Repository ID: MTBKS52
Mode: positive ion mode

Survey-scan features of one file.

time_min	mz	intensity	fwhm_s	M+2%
17.29	672.638	4.5e1	7	-
17.29	614.567	3.9e1	10	-
17.29	385.300	3.4e1	4	-
17.29	615.566	3.3e1	9	-
17.29	273.169	2.7e1	10	-
17.29	304.983	1.6e1	6	-
17.30	589.546	4.7e1	19	-
17.30	577.548	4.7e1	7	-
17.30	445.319	3.6e1	6	-
17.30	628.579	3.4e1	4	-
17.30	532.492	2.6e1	4	-
17.30	492.458	1.7e1	2	-
17.30	624.532	1.6e1	6	-
17.31	574.537	5.0e1	13	-
17.31	443.341	4.1e1	13	-
17.31	901.735	3.1e1	12	-
17.31	313.239	2.9e1	6	-
17.31	611.649	2.4e1	4	-
17.31	698.232	2.3e1	6	-
17.31	511.503	2.1e1	12	-
17.31	693.508	1.7e1	5	-
17.31	700.228	1.3e1	4	-
17.32	690.691	4.3e1	4	-
17.32	539.538	2.8e1	5	-
17.32	507.463	2.2e1	7	-
17.32	341.274	2.0e1	6	-
17.32	917.714	1.5e1	5	-
17.32	111.021	1.2e1	10	-
17.33	690.678	4.7e1	5	-
17.33	666.676	4.4e1	12	-
17.33	642.602	4.3e1	7	-
17.33	589.553	4.2e1	7	-
17.33	557.481	2.9e1	8	-
17.33	112.090	2.5e1	9	-
17.33	526.429	2.0e1	4	-
17.33	533.373	1.6e1	7	-
17.33	410.358	1.5e1	9	-
17.34	538.532	4.7e1	5	-
17.34	551.532	4.6e1	12	-
17.34	674.662	4.6e1	6	-
17.34	565.551	3.9e1	6	-
17.34	637.663	2.8e1	4	-
17.34	625.660	2.0e1	4	-
17.34	709.761	1.2e1	4	-
17.34	516.467	1.1e1	5	-
17.34	534.505	4.2e1	13	-
17.34	658.629	4.1e1	18	-
17.34	694.678	4.1e1	4	-
17.34	217.110	3.4e1	21	-
17.34	559.500	3.1e1	6	-
17.34	521.481	2.5e1	10	-
17.34	667.594	2.0e1	7	-
17.34	261.138	1.6e1	5	-
17.35	605.580	4.6e1	4	-
17.35	676.676	4.2e1	3	-
17.35	706.726	3.9e1	4	-
17.35	401.298	3.8e1	8	-
17.35	628.583	3.6e1	4	-
17.35	661.637	3.2e1	6	-
17.35	570.604	2.8e1	6	-
17.35	627.569	2.8e1	10	-
17.35	546.504	2.8e1	4	-
17.35	545.487	2.1e1	8	-
17.35	710.690	1.7e1	4	-
17.36	612.586	4.5e1	6	-
17.36	688.683	3.7e1	3	-
17.36	719.561	3.5e1	6	-
17.36	399.314	3.0e1	5	-
17.36	585.506	3.0e1	13	-
17.36	664.472	2.8e1	5	-
17.36	671.628	2.2e1	13	-
17.37	601.545	4.1e1	19	-
17.37	583.598	3.6e1	5	-
17.37	700.668	3.0e1	5	-
17.37	505.438	2.5e1	5	-
17.37	366.325	1.8e1	4	-
17.38	508.485	4.1e1	13	-
17.38	494.464	2.7e1	4	-
17.39	644.620	5.1e1	9	-
17.39	522.497	4.6e1	10	-
17.39	617.577	4.0e1	4	-
17.39	587.522	3.8e1	5	-
17.39	645.609	3.2e1	5	-
17.39	569.588	3.0e1	9	-
17.39	598.633	2.4e1	5	-
17.39	683.634	2.3e1	5	-
17.39	226.959	1.9e1	7	-
17.39	523.503	3.4e1	4	-
17.39	629.570	3.3e1	4	-
17.39	530.472	1.9e1	5	-
17.39	528.552	1.8e1	2	-
17.39	440.362	1.7e1	7	-
17.40	524.520	4.8e1	14	-
17.40	619.599	4.7e1	8	-
17.40	692.696	4.6e1	6	-
17.40	547.498	3.3e1	10	-
17.40	695.511	2.2e1	4	-
17.40	158.966	1.6e1	4	-
17.41	563.538	4.1e1	5	-
17.41	656.613	3.6e1	7	-
17.41	572.527	2.5e1	11	-
17.41	526.435	2.3e1	5	-
17.41	719.527	1.8e1	5	-
17.41	441.302	1.8e1	4	-
17.42	676.685	4.9e1	6	-
17.42	637.651	4.3e1	4	-
17.42	413.277	4.1e1	12	-
17.42	597.617	3.9e1	12	-
17.42	146.987	3.7e1	12	-
17.42	599.526	3.6e1	14	-
17.42	703.687	2.6e1	4	-
17.42	511.511	1.9e1	10	-
17.42	513.527	1.4e1	9	-
17.43	670.632	3.7e1	7	-
17.43	659.630	3.2e1	10	-
17.43	124.090	1.3e1	15	-
17.43	681.722	1.2e1	6	-
17.43	481.449	1.1e1	6	-
17.44	617.568	4.7e1	5	-
17.44	663.477	4.2e1	5	-
17.44	560.519	3.8e1	13	-
17.44	615.551	3.7e1	3	-
17.44	217.112	2.8e1	4	-
17.44	570.596	2.7e1	21	-
17.44	555.571	2.4e1	7	-
17.44	498.514	2.4e1	7	-
17.44	542.564	2.0e1	14	-
17.44	901.733	1.7e1	8	-
17.44	817.657	1.2e1	6	-
17.45	763.524	4.7e1	5	-
17.45	575.524	4.3e1	6	-
17.45	401.292	3.8e1	3	-
17.45	533.486	2.5e1	7	-
17.45	495.475	2.0e1	12	-
17.45	732.743	1.9e1	4	-
17.45	644.608	5.0e1	7	-
17.45	626.589	4.1e1	5	-
17.45	628.581	3.9e1	8	-
17.45	766.520	3.9e1	3	-
17.45	524.516	3.7e1	4	-
17.45	686.648	3.4e1	4	-
17.45	556.579	3.0e1	7	-
17.45	904.530	2.9e1	3	-
17.45	625.641	2.7e1	8	-
17.45	807.600	2.3e1	4	-
17.45	371.291	2.0e1	5	-
17.45	513.416	1.7e1	8	-
17.46	538.541	5.1e1	11	-
17.46	691.414	4.8e1	3	-
17.46	688.661	4.4e1	7	-
17.46	623.637	3.8e1	4	-
17.46	694.496	2.8e1	6	-
17.46	598.541	2.7e1	4	-
17.46	429.320	2.3e1	5	-
17.46	102.092	2.3e1	3	-
17.46	335.286	1.7e1	5	-
17.47	621.611	5.1e1	23	-
17.47	660.648	4.7e1	5	-
17.47	603.565	4.7e1	10	-
17.47	586.523	3.6e1	7	-
17.47	764.546	3.5e1	7	-
17.47	643.591	2.7e1	4	-
17.47	675.664	2.4e1	3	-
17.47	391.292	2.2e1	5	-
17.47	675.546	2.2e1	4	-
17.47	702.556	1.3e1	3	-
17.48	588.554	4.8e1	16	-
17.48	563.528	4.6e1	6	-
17.48	510.505	3.7e1	7	-
17.48	690.698	3.7e1	6	-
17.48	521.488	2.9e1	5	-
17.48	327.251	1.8e1	3	-
17.49	676.661	5.1e1	6	-
17.49	549.522	3.7e1	6	-
17.49	572.515	3.6e1	6	-
17.49	712.666	3.1e1	13	-
17.49	546.508	2.9e1	7	-
17.49	709.528	2.7e1	4	-
17.49	505.455	2.3e1	6	-
17.49	129.990	2.2e1	5	-
17.49	508.493	2.0e1	4	-
17.49	662.473	1.9e1	5	-
17.50	524.523	4.7e1	18	-
17.50	751.536	3.4e1	6	-
17.50	541.560	2.5e1	3	-
17.50	569.578	2.1e1	5	-
17.50	492.450	2.1e1	5	-
17.50	478.445	1.1e1	4	-
17.50	567.558	4.7e1	5	-
17.50	661.484	4.3e1	7	-
17.50	663.667	3.9e1	15	-
17.50	522.509	3.8e1	13	-
17.50	587.530	3.3e1	8	-
17.50	313.238	2.6e1	9	-
17.50	484.395	2.4e1	6	-
17.50	527.437	1.3e1	5	-
17.51	553.552	4.2e1	24	-
17.51	561.508	3.5e1	5	-
17.51	557.465	3.0e1	6	-
17.51	533.379	2.1e1	7	-
